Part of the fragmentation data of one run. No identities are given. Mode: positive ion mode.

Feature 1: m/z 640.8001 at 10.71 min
117.095 ... 55.1 / 351.227 ... 50.0 / 380.249 ... 79.2 / 389.254 ... 88.8 / 409.271 ... 99.3 / 409.771 ... 48.0 / 438.293 ... 100.0 / 438.794 ... 51.6 / 447.295 ... 96.5 / 467.313 ... 98.2 / 467.812 ... 71.6 / 496.334 ... 71.8 / 496.835 ... 45.8 / 505.336 ... 57.6

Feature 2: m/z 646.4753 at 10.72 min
117.094 ... 49.5 / 380.248 ... 56.6 / 389.254 ... 72.7 / 409.269 ... 82.1 / 438.290 ... 74.1 / 447.296 ... 83.7 / 467.310 ... 53.9 / 496.333 ... 54.6 / 505.339 ... 89.3 / 525.355 ... 49.7 / 563.375 ... 79.1 / 621.423 ... 100.0 / 643.442 ... 65.4 / 643.775 ... 52.4

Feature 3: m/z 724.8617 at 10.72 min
117.095 ... 22.4 / 438.288 ... 19.9 / 439.280 ... 21.5 / 447.297 ... 21.5 / 497.321 ... 19.4 / 497.827 ... 17.3 / 505.334 ... 18.0 / 621.419 ... 21.0 / 679.462 ... 20.9 / 721.153 ... 96.5 / 721.486 ... 100.0 / 721.821 ... 53.8 / 722.159 ... 36.6 / 722.492 ... 21.4

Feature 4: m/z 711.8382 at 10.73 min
117.095 ... 93.8 / 417.268 ... 77.6 / 438.291 ... 74.9 / 446.285 ... 74.0 / 447.294 ... 80.5 / 475.309 ... 62.5 / 504.327 ... 90.7 / 505.334 ... 100.0 / 563.379 ... 82.9 / 621.418 ... 83.6 / 679.466 ... 79.9 / 695.459 ... 70.4 / 710.231 ... 70.9

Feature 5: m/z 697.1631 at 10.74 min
117.095 ... 61.9 / 186.127 ... 84.7 / 380.250 ... 56.7 / 409.272 ... 64.6 / 438.288 ... 55.5 / 447.295 ... 90.5 / 505.336 ... 78.1 / 511.337 ... 65.2 / 540.357 ... 64.6 / 563.383 ... 66.9 / 621.418 ... 62.1 / 648.439 ... 62.7 / 677.459 ... 100.0 / 679.463 ... 65.5

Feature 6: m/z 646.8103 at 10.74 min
371.245 ... 35.1 / 380.248 ... 53.9 / 389.253 ... 76.4 / 409.270 ... 74.8 / 438.290 ... 61.4 / 447.296 ... 100.0 / 467.313 ... 59.4 / 496.331 ... 54.5 / 505.336 ... 93.2 / 525.353 ... 43.6 / 563.378 ... 78.2 / 621.419 ... 77.6 / 622.427 ... 35.2 / 643.775 ... 36.7

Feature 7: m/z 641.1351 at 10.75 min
117.095 ... 35.6 / 380.250 ... 53.1 / 389.253 ... 70.2 / 409.271 ... 89.8 / 409.772 ... 35.8 / 438.290 ... 100.0 / 438.794 ... 36.1 / 447.295 ... 80.5 / 467.313 ... 63.3 / 467.812 ... 38.0 / 496.333 ... 54.3 / 505.337 ... 40.0 / 525.354 ... 41.4 / 563.380 ... 33.6

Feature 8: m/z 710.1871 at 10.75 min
389.253 ... 33.9 / 438.290 ... 39.8 / 446.289 ... 38.4 / 447.293 ... 43.1 / 504.328 ... 37.6 / 505.337 ... 33.5 / 563.378 ... 34.6 / 621.421 ... 33.1 / 679.461 ... 45.5 / 695.457 ... 31.6 / 706.481 ... 58.8 / 706.813 ... 81.2 / 707.148 ... 100.0 / 707.481 ... 43.6

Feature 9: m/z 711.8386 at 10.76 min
175.137 ... 61.2 / 388.250 ... 58.5 / 389.256 ... 62.4 / 417.265 ... 63.3 / 447.296 ... 98.1 / 467.316 ... 78.8 / 475.311 ... 100.0 / 504.329 ... 60.4 / 505.339 ... 66.8 / 533.353 ... 65.8 / 563.380 ... 65.7 / 621.421 ... 72.0 / 679.465 ... 62.7 / 695.462 ... 63.3

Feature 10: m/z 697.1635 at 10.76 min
117.096 ... 59.3 / 389.256 ... 57.1 / 424.277 ... 73.9 / 438.286 ... 73.8 / 447.294 ... 76.7 / 467.311 ... 76.9 / 482.318 ... 69.5 / 496.333 ... 56.1 / 505.341 ... 61.5 / 511.341 ... 55.3 / 563.378 ... 61.5 / 621.419 ... 71.6 / 651.435 ... 62.1 / 679.463 ... 100.0

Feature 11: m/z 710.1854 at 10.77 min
417.267 ... 29.2 / 438.290 ... 31.6 / 447.294 ... 33.8 / 504.333 ... 27.4 / 505.337 ... 43.4 / 562.375 ... 29.9 / 563.386 ... 28.9 / 621.422 ... 26.6 / 679.464 ... 35.2 / 695.453 ... 29.7 / 706.478 ... 47.3 / 706.810 ... 100.0 / 707.147 ... 90.0 / 707.475 ... 42.6

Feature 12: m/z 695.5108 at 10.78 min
117.095 ... 58.1 / 380.251 ... 51.5 / 389.257 ... 55.7 / 395.256 ... 47.1 / 419.264 ... 59.8 / 447.297 ... 65.8 / 453.300 ... 63.3 / 563.375 ... 42.1 / 621.423 ... 42.6 / 679.464 ... 72.5 / 692.475 ... 100.0 / 692.810 ... 68.3 / 693.142 ... 49.7 / 693.475 ... 42.0

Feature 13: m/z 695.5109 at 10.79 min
117.095 ... 74.4 / 389.252 ... 83.7 / 409.271 ... 59.8 / 424.275 ... 77.5 / 438.293 ... 71.6 / 447.296 ... 87.5 / 453.298 ... 68.9 / 482.317 ... 92.0 / 563.378 ... 75.7 / 621.421 ... 68.8 / 679.465 ... 83.3 / 692.145 ... 70.7 / 692.469 ... 100.0 / 692.809 ... 70.2

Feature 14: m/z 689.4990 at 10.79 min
380.250 ... 62.2 / 389.252 ... 66.8 / 395.256 ... 78.2 / 409.270 ... 71.5 / 424.279 ... 100.0 / 424.777 ... 54.5 / 438.293 ... 73.2 / 447.299 ... 73.8 / 453.297 ... 79.3 / 467.312 ... 72.8 / 482.319 ... 93.0 / 496.335 ... 56.3 / 511.338 ... 61.8 / 648.446 ... 67.2

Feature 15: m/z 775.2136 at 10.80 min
117.094 ... 49.8 / 389.252 ... 57.6 / 409.275 ... 48.3 / 409.773 ... 57.9 / 438.294 ... 83.2 / 438.799 ... 49.3 / 467.315 ... 67.2 / 496.339 ... 65.1 / 696.812 ... 80.5 / 697.146 ... 100.0 / 697.484 ... 68.1 / 711.822 ... 50.2 / 737.512 ... 70.9 / 760.184 ... 53.9

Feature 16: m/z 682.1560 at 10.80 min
117.095 ... 25.3 / 132.108 ... 12.8 / 447.296 ... 21.4 / 563.389 ... 12.9 / 662.788 ... 24.3 / 663.126 ... 13.3 / 663.454 ... 11.5 / 667.442 ... 10.8 / 678.459 ... 44.3 / 678.705 ... 63.9 / 678.955 ... 100.0 / 679.203 ... 50.0 / 679.459 ... 41.6 / 680.474 ... 34.9

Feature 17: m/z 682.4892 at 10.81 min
117.096 ... 49.2 / 175.138 ... 42.0 / 389.256 ... 39.0 / 438.295 ... 35.8 / 447.297 ... 57.5 / 505.336 ... 37.7 / 662.788 ... 70.0 / 678.709 ... 54.9 / 678.956 ... 92.2 / 679.207 ... 62.0 / 679.459 ... 100.0 / 680.473 ... 98.7 / 680.722 ... 91.1 / 680.970 ... 85.9

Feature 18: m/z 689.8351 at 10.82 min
117.094 ... 58.9 / 389.253 ... 59.7 / 395.255 ... 77.6 / 409.272 ... 71.3 / 409.773 ... 61.9 / 419.263 ... 61.1 / 424.278 ... 90.6 / 438.293 ... 100.0 / 447.297 ... 73.1 / 453.297 ... 95.6 / 467.314 ... 72.4 / 482.318 ... 61.9 / 505.339 ... 57.4 / 511.338 ... 60.1

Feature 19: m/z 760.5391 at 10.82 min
117.095 ... 100.0 / 175.135 ... 55.7 / 431.283 ... 47.7 / 433.281 ... 55.4 / 446.289 ... 64.2 / 697.139 ... 53.9 / 697.483 ... 94.8 / 711.486 ... 85.8 / 711.822 ... 69.6 / 712.161 ... 63.9 / 745.505 ... 55.9 / 758.013 ... 54.1 / 758.266 ... 93.1 / 758.530 ... 49.7

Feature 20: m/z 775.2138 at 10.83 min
117.095 ... 52.9 / 157.126 ... 50.7 / 389.256 ... 58.0 / 409.271 ... 73.2 / 447.300 ... 77.9 / 467.313 ... 73.0 / 505.342 ... 55.2 / 696.812 ... 75.8 / 697.142 ... 52.9 / 697.478 ... 55.2 / 737.504 ... 46.2 / 760.181 ... 100.0 / 760.520 ... 61.0 / 760.862 ... 62.3

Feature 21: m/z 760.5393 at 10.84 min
133.090 ... 68.9 / 374.229 ... 59.1 / 403.252 ... 67.5 / 446.291 ... 76.4 / 447.300 ... 61.9 / 467.319 ... 59.6 / 519.335 ... 78.1 / 682.141 ... 63.6 / 697.147 ... 76.7 / 737.511 ... 60.5 / 745.513 ... 100.0 / 757.517 ... 81.8 / 758.276 ... 63.0 / 758.521 ... 66.1

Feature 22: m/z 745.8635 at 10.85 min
117.096 ... 44.0 / 157.129 ... 45.8 / 361.225 ... 41.9 / 424.276 ... 41.1 / 438.297 ... 44.8 / 447.292 ... 39.7 / 696.806 ... 48.3 / 697.148 ... 100.0 / 697.490 ... 82.8 / 726.165 ... 58.5 / 726.491 ... 77.3 / 726.834 ... 50.3 / 742.178 ... 54.2 / 743.187 ... 40.5

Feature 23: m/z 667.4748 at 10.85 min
108.091 ... 24.2 / 117.095 ... 18.3 / 175.136 ... 14.8 / 380.256 ... 19.3 / 389.255 ... 16.2 / 409.273 ... 14.7 / 447.296 ... 22.1 / 621.423 ... 15.4 / 648.114 ... 100.0 / 648.450 ... 95.1 / 648.785 ... 50.6 / 649.119 ... 28.6 / 663.797 ... 38.4 / 664.125 ... 37.7

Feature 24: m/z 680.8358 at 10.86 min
175.139 ... 12.3 / 389.256 ... 15.3 / 433.281 ... 12.8 / 447.298 ... 13.3 / 677.462 ... 73.8 / 677.713 ... 100.0 / 677.796 ... 17.5 / 677.966 ... 76.0 / 678.140 ... 17.5 / 678.217 ... 64.8 / 678.460 ... 46.9 / 678.703 ... 51.6 / 678.954 ... 43.8 / 679.210 ... 16.9

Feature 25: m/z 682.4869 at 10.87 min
117.094 ... 63.7 / 389.251 ... 53.5 / 431.280 ... 49.8 / 447.296 ... 48.4 / 460.307 ... 54.1 / 489.324 ... 54.9 / 505.337 ... 47.7 / 621.418 ... 50.5 / 665.452 ... 44.8 / 678.953 ... 47.2 / 679.456 ... 85.8 / 680.468 ... 100.0 / 680.721 ... 80.0 / 680.971 ... 49.2

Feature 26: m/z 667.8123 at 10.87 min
115.079 ... 34.9 / 175.134 ... 31.1 / 186.127 ... 34.6 / 389.255 ... 34.8 / 409.271 ... 49.6 / 438.291 ... 56.8 / 447.294 ... 63.4 / 467.310 ... 72.7 / 496.330 ... 48.4 / 563.376 ... 39.1 / 621.421 ... 36.8 / 648.114 ... 100.0 / 648.448 ... 76.3 / 648.779 ... 57.8

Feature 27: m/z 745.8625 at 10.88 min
99.084 ... 59.3 / 117.094 ... 55.6 / 157.126 ... 57.0 / 175.137 ... 62.6 / 439.282 ... 65.4 / 467.308 ... 50.7 / 468.299 ... 65.2 / 475.310 ... 46.4 / 491.320 ... 54.6 / 496.329 ... 98.3 / 555.362 ... 48.2 / 682.468 ... 66.6 / 697.149 ... 100.0 / 726.495 ... 50.3

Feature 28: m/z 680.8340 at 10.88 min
409.270 ... 15.9 / 431.284 ... 14.7 / 433.279 ... 13.5 / 447.293 ... 14.6 / 460.304 ... 15.6 / 563.377 ... 15.3 / 677.460 ... 55.0 / 677.710 ... 100.0 / 677.796 ... 13.1 / 677.960 ... 75.6 / 678.210 ... 51.5 / 678.460 ... 41.0 / 678.703 ... 38.5 / 678.955 ... 17.5

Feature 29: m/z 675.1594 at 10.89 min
117.095 ... 75.7 / 380.248 ... 66.5 / 389.254 ... 58.1 / 402.261 ... 80.2 / 409.270 ... 100.0 / 431.282 ... 88.4 / 433.282 ... 53.9 / 438.291 ... 66.9 / 447.294 ... 80.2 / 460.303 ... 90.9 / 460.804 ... 59.8 / 467.312 ... 72.9 / 489.323 ... 80.2 / 496.335 ... 74.4

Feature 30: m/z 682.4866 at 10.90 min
389.252 ... 60.0 / 409.267 ... 46.8 / 431.278 ... 57.2 / 433.275 ... 46.3 / 438.292 ... 56.9 / 447.294 ... 64.8 / 460.302 ... 69.8 / 467.310 ... 43.0 / 505.334 ... 56.0 / 621.415 ... 48.9 / 679.455 ... 100.0 / 680.466 ... 61.0 / 680.717 ... 88.0 / 680.969 ... 66.5

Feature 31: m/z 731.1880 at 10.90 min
117.094 ... 78.6 / 157.122 ... 45.4 / 175.137 ... 53.5 / 389.250 ... 48.3 / 447.293 ... 45.6 / 460.300 ... 51.0 / 621.421 ... 50.8 / 682.132 ... 74.9 / 682.471 ... 91.9 / 682.801 ... 65.9 / 711.484 ... 91.1 / 711.813 ... 100.0 / 728.491 ... 45.6 / 729.484 ... 48.3

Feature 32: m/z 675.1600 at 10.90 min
117.094 ... 51.3 / 373.241 ... 72.3 / 389.252 ... 49.6 / 402.260 ... 75.9 / 409.268 ... 78.3 / 431.280 ... 71.1 / 438.289 ... 100.0 / 447.297 ... 73.8 / 460.302 ... 84.7 / 467.310 ... 55.3 / 489.323 ... 54.7 / 496.330 ... 74.2 / 505.332 ... 50.6 / 518.343 ... 46.8

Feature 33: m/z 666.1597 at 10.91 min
117.093 ... 21.2 / 389.253 ... 28.0 / 409.268 ... 23.8 / 438.287 ... 44.4 / 447.293 ... 42.4 / 467.306 ... 26.4 / 505.334 ... 30.0 / 563.372 ... 26.0 / 621.416 ... 35.6 / 648.107 ... 21.0 / 662.783 ... 56.2 / 663.120 ... 100.0 / 663.448 ... 60.4 / 663.789 ... 26.1

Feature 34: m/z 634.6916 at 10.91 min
447.288 ... 61.5 / 632.438 ... 100.0

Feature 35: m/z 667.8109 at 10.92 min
117.095 ... 47.8 / 175.136 ... 52.8 / 389.252 ... 92.9 / 409.270 ... 100.0 / 438.291 ... 87.7 / 447.293 ... 83.8 / 467.311 ... 90.2 / 467.809 ... 48.0 / 496.331 ... 75.6 / 505.336 ... 92.5 / 525.351 ... 51.3 / 563.375 ... 80.5 / 621.416 ... 90.9 / 622.422 ... 47.0

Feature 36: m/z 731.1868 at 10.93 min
117.095 ... 42.8 / 389.252 ... 61.2 / 405.245 ... 49.5 / 409.264 ... 44.9 / 446.284 ... 60.6 / 447.293 ... 69.1 / 504.331 ... 56.9 / 505.333 ... 50.5 / 563.379 ... 48.2 / 621.418 ... 77.8 / 679.464 ... 48.5 / 682.134 ... 71.8 / 682.464 ... 100.0 / 682.798 ... 96.9

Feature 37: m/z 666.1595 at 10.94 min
117.094 ... 57.5 / 380.245 ... 54.0 / 389.250 ... 70.0 / 409.266 ... 77.1 / 409.769 ... 37.5 / 438.291 ... 71.6 / 447.293 ... 100.0 / 467.308 ... 88.4 / 505.333 ... 70.0 / 563.377 ... 55.6 / 621.419 ... 69.4 / 662.785 ... 49.5 / 663.118 ... 58.9 / 663.450 ... 58.9

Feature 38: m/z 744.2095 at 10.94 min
175.136 ... 27.4 / 409.265 ... 29.5 / 410.260 ... 32.0 / 438.285 ... 25.3 / 467.309 ... 30.4 / 497.322 ... 28.6 / 505.330 ... 25.2 / 667.463 ... 28.9 / 667.788 ... 29.8 / 679.456 ... 27.6 / 740.494 ... 100.0 / 740.834 ... 99.8 / 741.168 ... 77.2 / 741.494 ... 56.9

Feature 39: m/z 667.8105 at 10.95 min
117.094 ... 56.7 / 313.200 ... 56.4 / 380.247 ... 86.8 / 389.250 ... 78.4 / 409.270 ... 90.4 / 438.288 ... 84.3 / 438.789 ... 51.4 / 447.293 ... 100.0 / 467.308 ... 86.7 / 496.330 ... 96.0 / 505.335 ... 94.4 / 525.352 ... 60.8 / 563.375 ... 93.5 / 621.418 ... 93.7

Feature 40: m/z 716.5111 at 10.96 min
389.250 ... 17.1 / 563.377 ... 18.9 / 667.461 ... 19.8 / 667.792 ... 31.4 / 668.121 ... 43.4 / 696.805 ... 32.3 / 697.141 ... 34.6 / 697.477 ... 17.7 / 713.483 ... 19.5 / 713.980 ... 73.1 / 714.230 ... 88.6 / 714.482 ... 100.0 / 714.738 ... 46.4 / 714.977 ... 58.5

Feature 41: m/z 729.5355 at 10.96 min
446.284 ... 40.7 / 447.291 ... 40.9 / 496.328 ... 33.1 / 504.331 ... 41.1 / 505.335 ... 29.3 / 533.352 ... 33.3 / 563.375 ... 29.3 / 621.419 ... 31.3 / 682.466 ... 48.6 / 725.821 ... 49.7 / 725.991 ... 30.2 / 726.156 ... 100.0 / 726.487 ... 84.7 / 726.823 ... 62.0

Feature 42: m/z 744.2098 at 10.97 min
380.248 ... 30.2 / 439.285 ... 32.3 / 439.786 ... 26.7 / 467.311 ... 27.2 / 497.319 ... 47.9 / 667.454 ... 47.7 / 667.787 ... 42.2 / 668.121 ... 34.6 / 740.491 ... 100.0 / 740.738 ... 29.0 / 740.833 ... 91.4 / 740.989 ... 32.0 / 741.167 ... 59.9 / 741.493 ... 44.1

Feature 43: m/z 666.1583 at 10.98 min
380.245 ... 58.8 / 389.251 ... 76.5 / 409.269 ... 86.7 / 409.770 ... 49.8 / 438.289 ... 88.1 / 438.792 ... 50.8 / 447.293 ... 93.7 / 467.311 ... 100.0 / 496.330 ... 83.8 / 505.334 ... 81.0 / 525.352 ... 48.0 / 554.373 ... 47.2 / 563.376 ... 72.5 / 621.416 ... 98.7

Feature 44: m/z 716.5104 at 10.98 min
117.093 ... 25.3 / 389.255 ... 26.1 / 453.294 ... 26.8 / 667.455 ... 26.0 / 667.794 ... 54.2 / 668.133 ... 25.6 / 668.458 ... 23.3 / 679.464 ... 24.0 / 697.150 ... 27.5 / 713.985 ... 56.0 / 714.235 ... 97.2 / 714.482 ... 100.0 / 714.734 ... 56.0 / 714.979 ... 55.0

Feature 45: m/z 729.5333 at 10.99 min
117.095 ... 42.2 / 389.251 ... 43.8 / 446.286 ... 60.8 / 447.294 ... 42.2 / 475.308 ... 44.3 / 505.334 ... 45.3 / 562.373 ... 40.8 / 621.422 ... 35.2 / 682.131 ... 40.5 / 682.464 ... 42.7 / 725.822 ... 87.5 / 726.153 ... 80.0 / 726.489 ... 100.0 / 726.826 ... 64.1

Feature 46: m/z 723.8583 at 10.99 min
117.094 ... 22.9 / 409.271 ... 20.9 / 438.294 ... 21.7 / 446.290 ... 21.4 / 467.308 ... 21.9 / 475.311 ... 27.5 / 475.807 ... 22.1 / 496.329 ... 21.2 / 504.331 ... 21.8 / 667.458 ... 99.0 / 667.789 ... 100.0 / 668.129 ... 69.3 / 668.456 ... 32.4 / 721.814 ... 23.7

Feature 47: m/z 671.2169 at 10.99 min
667.456 ... 21.9 / 667.791 ... 100.0 / 668.126 ... 88.9 / 668.460 ... 38.9 / 668.795 ... 15.3 / 669.130 ... 4.6

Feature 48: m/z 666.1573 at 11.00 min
117.096 ... 49.8 / 351.227 ... 41.7 / 380.249 ... 54.1 / 389.253 ... 67.7 / 409.271 ... 84.6 / 409.773 ... 49.3 / 438.292 ... 75.8 / 447.296 ... 100.0 / 467.314 ... 74.2 / 496.331 ... 67.3 / 505.338 ... 78.4 / 525.356 ... 50.5 / 563.378 ... 59.7 / 621.420 ... 86.6

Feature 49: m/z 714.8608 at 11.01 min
117.094 ... 34.6 / 389.255 ... 41.4 / 395.257 ... 38.7 / 424.275 ... 36.7 / 453.297 ... 37.0 / 482.318 ... 47.0 / 511.333 ... 36.2 / 667.462 ... 96.0 / 667.792 ... 82.0 / 668.134 ... 58.2 / 679.464 ... 50.9 / 711.486 ... 56.4 / 711.818 ... 100.0 / 712.157 ... 83.9

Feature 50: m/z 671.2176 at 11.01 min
667.460 ... 24.3 / 667.794 ... 100.0 / 668.129 ... 89.6 / 668.463 ... 38.6 / 668.797 ... 15.6 / 669.131 ... 5.1

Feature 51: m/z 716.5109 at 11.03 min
117.095 ... 33.5 / 395.253 ... 32.8 / 409.272 ... 42.3 / 424.275 ... 29.4 / 447.296 ... 34.9 / 467.311 ... 38.8 / 482.316 ... 31.3 / 667.792 ... 41.3 / 668.126 ... 30.2 / 713.984 ... 71.8 / 714.233 ... 100.0 / 714.487 ... 84.9 / 714.741 ... 65.3 / 714.983 ... 59.7

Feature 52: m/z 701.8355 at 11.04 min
117.095 ... 19.6 / 132.105 ... 25.7 / 389.255 ... 21.2 / 681.941 ... 18.7 / 682.136 ... 95.7 / 682.203 ... 29.1 / 682.467 ... 100.0 / 682.793 ... 25.5 / 698.975 ... 16.4 / 699.230 ... 27.4 / 699.482 ... 42.0 / 699.736 ... 29.1 / 699.975 ... 16.4 / 700.222 ... 20.0

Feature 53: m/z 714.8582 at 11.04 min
389.249 ... 40.4 / 395.255 ... 60.0 / 424.274 ... 57.1 / 424.778 ... 33.3 / 467.309 ... 36.1 / 482.316 ... 38.9 / 511.336 ... 42.3 / 525.347 ... 34.2 / 540.352 ... 36.0 / 667.457 ... 100.0 / 667.792 ... 78.0 / 668.128 ... 45.1 / 711.485 ... 34.6 / 711.815 ... 44.0

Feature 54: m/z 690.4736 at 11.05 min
667.458 ... 73.9 / 667.793 ... 100.0 / 668.126 ... 60.7 / 668.461 ... 29.5 / 668.799 ... 10.7 / 686.803 ... 28.6 / 687.138 ... 44.6 / 687.473 ... 36.1 / 687.807 ... 13.0 / 687.969 ... 9.1 / 688.139 ... 7.0 / 688.221 ... 8.1 / 688.471 ... 11.8 / 688.724 ... 7.5

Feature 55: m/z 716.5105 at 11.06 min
389.253 ... 38.0 / 419.262 ... 33.9 / 424.272 ... 35.9 / 447.293 ... 35.0 / 453.293 ... 36.8 / 467.310 ... 38.7 / 482.314 ... 41.0 / 496.332 ... 34.7 / 505.331 ... 36.5 / 713.982 ... 65.2 / 714.233 ... 100.0 / 714.479 ... 83.3 / 714.734 ... 73.2 / 714.978 ... 57.0

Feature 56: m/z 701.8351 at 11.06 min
389.252 ... 41.9 / 409.266 ... 46.5 / 433.276 ... 48.7 / 460.299 ... 38.1 / 467.305 ... 48.2 / 489.319 ... 44.3 / 505.334 ... 49.6 / 518.340 ... 37.8 / 679.453 ... 55.0 / 682.135 ... 89.3 / 682.460 ... 100.0 / 682.798 ... 47.3 / 699.226 ... 42.0 / 699.727 ... 49.0

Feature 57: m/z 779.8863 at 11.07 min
438.293 ... 54.5 / 519.344 ... 52.9 / 548.353 ... 48.9 / 577.374 ... 38.4 / 667.456 ... 47.1 / 667.793 ... 62.8 / 668.124 ... 48.6 / 716.152 ... 71.5 / 716.487 ... 100.0 / 730.816 ... 65.0 / 731.167 ... 43.3 / 760.510 ... 63.2 / 764.856 ... 55.4 / 765.181 ... 39.3

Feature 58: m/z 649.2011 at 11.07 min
108.088 ... 47.1 / 117.094 ... 100.0 / 133.087 ... 62.7 / 405.243 ... 46.2 / 410.258 ... 58.2 / 447.294 ... 85.8 / 487.321 ... 46.7 / 526.341 ... 45.8 / 621.403 ... 44.0 / 645.935 ... 50.2 / 646.181 ... 42.7 / 646.425 ... 68.9 / 646.956 ... 60.5 / 647.426 ... 92.0

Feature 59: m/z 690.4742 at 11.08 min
667.453 ... 43.7 / 667.788 ... 45.1 / 668.125 ... 36.8 / 668.459 ... 11.9 / 686.801 ... 56.3 / 687.136 ... 100.0 / 687.470 ... 86.2 / 687.806 ... 35.3 / 687.965 ... 8.8 / 688.139 ... 16.5 / 688.219 ... 11.1 / 688.467 ... 13.4 / 688.718 ... 7.8 / 688.966 ... 5.8

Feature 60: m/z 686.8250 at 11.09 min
389.249 ... 11.4 / 447.293 ... 13.2 / 467.309 ... 9.4 / 505.338 ... 9.3 / 563.381 ... 8.6 / 667.458 ... 79.4 / 667.788 ... 100.0 / 668.126 ... 57.4 / 668.457 ... 22.7 / 682.795 ... 10.2 / 683.136 ... 29.9 / 683.204 ... 8.8 / 683.467 ... 23.1 / 683.797 ... 14.7

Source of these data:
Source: Mus musculus
MS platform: impact
Study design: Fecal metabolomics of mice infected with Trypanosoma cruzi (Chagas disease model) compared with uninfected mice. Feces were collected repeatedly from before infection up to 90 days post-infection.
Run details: health: Chagas disease (infected); infection phase: post; material: feces; latitude and longitude as deposited: 32.84 N, 117.26 W; treatment: Trypanosoma cruzi infection (CL+Luc); extract: 50% methanol; time: day 7 post-infection; method: LC-MS C18 positive ESI, maXis Impact
